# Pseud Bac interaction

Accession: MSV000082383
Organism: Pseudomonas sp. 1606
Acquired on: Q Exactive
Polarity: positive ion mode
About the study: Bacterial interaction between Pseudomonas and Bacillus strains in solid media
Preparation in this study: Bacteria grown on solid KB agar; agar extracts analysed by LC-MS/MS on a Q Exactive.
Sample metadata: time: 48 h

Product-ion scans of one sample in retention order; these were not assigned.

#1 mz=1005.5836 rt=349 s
n	m/z (Th)	Abund [%]
1	215.8554	2.2
2	515.2765	39.4
3	516.2769	11.3
4	517.2921	100.0

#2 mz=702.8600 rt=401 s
n	m/z (Th)	Abund [%]
1	90.9767	47.8
2	158.9642	53.4
3	226.9290	3.3
4	226.9517	100.0
5	227.2004	3.4
6	294.9367	2.4
7	362.9268	14.3
8	430.9134	3.2

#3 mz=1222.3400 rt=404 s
n	m/z (Th)	Abund [%]
1	91.0574	87.1
2	149.0449	17.7
3	167.0553	37.3
4	225.0424	26.6
5	239.0946	14.5
6	268.9782	14.4
7	285.0090	63.1
8	286.0101	20.4
9	287.0072	12.2
10	299.0612	76.4
11	300.0609	23.5
12	301.0590	14.7
13	355.0702	100.0
14	356.0704	41.1
15	357.0665	34.9
16	359.0283	77.5
17	360.0284	27.5
18	361.0277	23.5
19	371.1021	21.5
20	429.0871	22.3
21	430.0884	13.0
22	431.0880	11.9

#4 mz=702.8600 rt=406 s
n	m/z (Th)	Abund [%]
1	90.9767	36.5
2	158.9642	52.3
3	226.9517	100.0
4	227.2013	6.2
5	294.9379	5.2
6	362.9265	18.4
7	430.9135	4.1

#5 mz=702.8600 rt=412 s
n	m/z (Th)	Abund [%]
1	90.9767	39.7
2	158.9642	53.6
3	226.9516	100.0
4	227.2003	2.4
5	294.9388	5.6
6	362.9270	23.9
7	430.9138	2.9

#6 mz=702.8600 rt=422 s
n	m/z (Th)	Abund [%]
1	90.9766	34.7
2	158.9642	46.8
3	226.9516	100.0
4	227.2011	3.6
5	294.9387	7.1
6	362.9266	17.9
7	430.9132	4.5

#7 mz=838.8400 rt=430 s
n	m/z (Th)	Abund [%]
1	90.9765	27.7
2	158.9641	42.3
3	226.9515	100.0
4	238.2029	2.4
5	294.9385	3.4
6	362.9271	22.0
7	430.9121	18.8
8	692.7159	2.2
9	743.5551	2.5
10	774.4062	2.3

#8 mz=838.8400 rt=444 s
n	m/z (Th)	Abund [%]
1	90.9767	23.6
2	158.9641	52.1
3	226.9287	3.5
4	226.9516	100.0
5	247.9407	2.3
6	294.9390	4.6
7	362.9270	23.2
8	430.9151	16.7
9	684.8439	2.4
10	729.7253	2.3
11	764.2421	2.4

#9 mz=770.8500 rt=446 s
n	m/z (Th)	Abund [%]
1	90.9767	36.2
2	158.9641	59.9
3	226.9515	100.0
4	260.3036	2.0
5	294.9386	7.2
6	362.9258	18.6
7	427.3453	2.2
8	430.9139	10.2
9	717.8600	2.4
10	724.2966	2.1

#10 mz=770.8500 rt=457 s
n	m/z (Th)	Abund [%]
1	90.9767	34.0
2	137.1390	2.0
3	158.9641	48.8
4	226.9515	100.0
5	294.9371	2.5
6	362.9272	19.6
7	430.9156	8.7

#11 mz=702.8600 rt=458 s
n	m/z (Th)	Abund [%]
1	90.9766	42.9
2	158.9641	56.3
3	226.9516	100.0
4	294.9374	6.1
5	362.9258	19.2
6	430.9135	3.9

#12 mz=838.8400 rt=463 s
n	m/z (Th)	Abund [%]
1	90.9766	29.2
2	158.9641	43.8
3	226.9516	100.0
4	294.9385	6.4
5	362.9264	25.5
6	430.9136	22.1
7	498.8991	2.4
